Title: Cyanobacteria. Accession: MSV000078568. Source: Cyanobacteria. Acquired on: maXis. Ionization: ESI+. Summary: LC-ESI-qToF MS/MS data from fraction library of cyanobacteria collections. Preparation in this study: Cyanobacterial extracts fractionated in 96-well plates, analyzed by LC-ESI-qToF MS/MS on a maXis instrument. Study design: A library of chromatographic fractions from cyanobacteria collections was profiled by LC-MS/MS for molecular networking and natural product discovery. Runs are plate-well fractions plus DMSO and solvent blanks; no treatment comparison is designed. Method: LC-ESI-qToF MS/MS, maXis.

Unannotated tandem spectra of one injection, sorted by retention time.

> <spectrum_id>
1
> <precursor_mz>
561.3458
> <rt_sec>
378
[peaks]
m/z: 147.116; Int: 12.99
m/z: 161.094; Int: 9.12
m/z: 201.162; Int: 14.69
m/z: 213.163; Int: 12.67
m/z: 423.349; Int: 13.45
m/z: 463.352; Int: 100.00
m/z: 464.357; Int: 43.58
m/z: 465.337; Int: 13.60
m/z: 481.365; Int: 31.98
m/z: 482.365; Int: 12.05
m/z: 522.217; Int: 8.65
m/z: 547.237; Int: 10.20
m/z: 550.217; Int: 9.12
m/z: 559.305; Int: 13.60

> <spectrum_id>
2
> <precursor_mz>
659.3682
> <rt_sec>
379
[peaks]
m/z: 423.363; Int: 6.62
m/z: 559.272; Int: 9.25
m/z: 577.286; Int: 26.93
m/z: 578.283; Int: 13.15
m/z: 583.301; Int: 12.54
m/z: 595.294; Int: 13.27
m/z: 596.300; Int: 6.69
m/z: 618.315; Int: 31.88
m/z: 619.318; Int: 10.87
m/z: 620.315; Int: 8.55
m/z: 636.323; Int: 100.00
m/z: 637.325; Int: 25.83
m/z: 638.324; Int: 13.31
m/z: 654.330; Int: 11.41

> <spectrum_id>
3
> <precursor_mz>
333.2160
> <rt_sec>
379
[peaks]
m/z: 125.053; Int: 37.27
m/z: 140.915; Int: 41.82
m/z: 145.073; Int: 55.44
m/z: 159.112; Int: 47.26
m/z: 167.139; Int: 41.82
m/z: 172.100; Int: 44.56
m/z: 183.145; Int: 39.08
m/z: 194.094; Int: 53.64
m/z: 207.099; Int: 100.00
m/z: 207.121; Int: 50.00
m/z: 271.215; Int: 51.80
m/z: 273.139; Int: 41.82
m/z: 286.098; Int: 41.82
m/z: 331.228; Int: 60.89

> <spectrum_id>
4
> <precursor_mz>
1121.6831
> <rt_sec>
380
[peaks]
m/z: 142.937; Int: 34.89
m/z: 201.133; Int: 8.05
m/z: 423.360; Int: 17.53
m/z: 425.381; Int: 9.66
m/z: 463.357; Int: 11.99
m/z: 464.354; Int: 8.76
m/z: 466.333; Int: 9.12
m/z: 511.293; Int: 8.05
m/z: 583.303; Int: 100.00
m/z: 584.304; Int: 47.95
m/z: 585.312; Int: 27.54
m/z: 644.686; Int: 8.41
m/z: 1041.663; Int: 8.23
m/z: 1044.686; Int: 9.12

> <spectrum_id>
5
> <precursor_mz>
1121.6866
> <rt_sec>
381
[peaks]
m/z: 142.938; Int: 20.90
m/z: 423.365; Int: 12.92
m/z: 463.351; Int: 18.44
m/z: 481.323; Int: 11.47
m/z: 565.285; Int: 17.00
m/z: 583.303; Int: 100.00
m/z: 584.310; Int: 56.74
m/z: 585.302; Int: 14.55
m/z: 601.304; Int: 11.47
m/z: 1023.730; Int: 12.29
m/z: 1041.684; Int: 25.00
m/z: 1042.667; Int: 19.26
m/z: 1044.677; Int: 12.50
m/z: 1098.111; Int: 11.27

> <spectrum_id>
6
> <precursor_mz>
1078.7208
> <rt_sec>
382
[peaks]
m/z: 135.112; Int: 16.04
m/z: 201.162; Int: 21.40
m/z: 203.177; Int: 11.67
m/z: 215.182; Int: 14.10
m/z: 221.189; Int: 10.86
m/z: 323.276; Int: 19.45
m/z: 324.269; Int: 12.32
m/z: 406.352; Int: 12.96
m/z: 423.360; Int: 100.00
m/z: 424.366; Int: 25.44
m/z: 425.379; Int: 12.81
m/z: 441.370; Int: 32.42
m/z: 442.377; Int: 12.96
m/z: 579.269; Int: 12.81

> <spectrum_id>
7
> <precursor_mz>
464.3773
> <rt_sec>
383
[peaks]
m/z: 94.071; Int: 66.28
m/z: 136.120; Int: 100.00
m/z: 158.991; Int: 58.41
m/z: 165.087; Int: 61.80
m/z: 177.125; Int: 58.41
m/z: 201.124; Int: 59.54
m/z: 218.069; Int: 58.41
m/z: 337.164; Int: 79.75
m/z: 377.193; Int: 78.66
m/z: 378.209; Int: 58.41
m/z: 444.348; Int: 97.74
m/z: 458.262; Int: 61.80
m/z: 461.359; Int: 83.11
m/z: 462.409; Int: 58.41

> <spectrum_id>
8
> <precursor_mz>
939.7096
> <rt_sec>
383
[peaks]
m/z: 224.771; Int: 3.16
m/z: 225.159; Int: 3.48
m/z: 287.115; Int: 3.48
m/z: 465.333; Int: 13.73
m/z: 479.315; Int: 7.03
m/z: 480.311; Int: 5.19
m/z: 481.326; Int: 100.00
m/z: 482.328; Int: 23.41
m/z: 483.331; Int: 9.43
m/z: 495.313; Int: 3.23
m/z: 497.354; Int: 7.15
m/z: 498.321; Int: 3.16
m/z: 937.468; Int: 3.29
m/z: 937.631; Int: 4.05

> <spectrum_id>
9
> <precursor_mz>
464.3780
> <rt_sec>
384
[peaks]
m/z: 145.027; Int: 68.47
m/z: 187.155; Int: 75.33
m/z: 218.169; Int: 86.29
m/z: 227.042; Int: 83.53
m/z: 243.215; Int: 75.33
m/z: 260.242; Int: 75.33
m/z: 283.190; Int: 71.19
m/z: 337.158; Int: 87.66
m/z: 353.801; Int: 76.71
m/z: 380.210; Int: 78.08
m/z: 390.161; Int: 83.53
m/z: 443.347; Int: 94.49
m/z: 444.350; Int: 93.11
m/z: 461.350; Int: 100.00

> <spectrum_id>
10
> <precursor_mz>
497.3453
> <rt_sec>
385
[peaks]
m/z: 407.256; Int: 5.00
m/z: 419.175; Int: 4.09
m/z: 421.312; Int: 3.95
m/z: 423.330; Int: 3.95
m/z: 437.301; Int: 100.00
m/z: 438.305; Int: 38.43
m/z: 439.312; Int: 9.86
m/z: 464.319; Int: 4.72
m/z: 465.335; Int: 12.04
m/z: 479.311; Int: 81.06
m/z: 480.313; Int: 34.21
m/z: 481.330; Int: 17.21
m/z: 495.308; Int: 7.13
m/z: 495.337; Int: 6.18

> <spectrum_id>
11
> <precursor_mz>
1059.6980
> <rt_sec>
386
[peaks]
m/z: 142.937; Int: 27.44
m/z: 162.136; Int: 5.84
m/z: 327.187; Int: 5.43
m/z: 343.161; Int: 5.64
m/z: 463.356; Int: 12.94
m/z: 479.311; Int: 7.93
m/z: 497.329; Int: 7.73
m/z: 499.339; Int: 6.16
m/z: 583.302; Int: 100.00
m/z: 584.303; Int: 24.32
m/z: 585.310; Int: 22.34
m/z: 602.349; Int: 6.16
m/z: 781.226; Int: 5.22
m/z: 1057.641; Int: 10.96

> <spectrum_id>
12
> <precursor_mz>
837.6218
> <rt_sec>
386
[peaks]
m/z: 359.223; Int: 10.13
m/z: 363.249; Int: 100.00
m/z: 364.250; Int: 21.30
m/z: 365.259; Int: 5.28
m/z: 375.253; Int: 4.17
m/z: 376.255; Int: 3.84
m/z: 437.300; Int: 12.48
m/z: 438.307; Int: 6.77
m/z: 479.309; Int: 5.23
m/z: 480.318; Int: 3.31
m/z: 497.322; Int: 20.45
m/z: 498.337; Int: 11.18
m/z: 499.331; Int: 4.51
m/z: 521.301; Int: 3.26
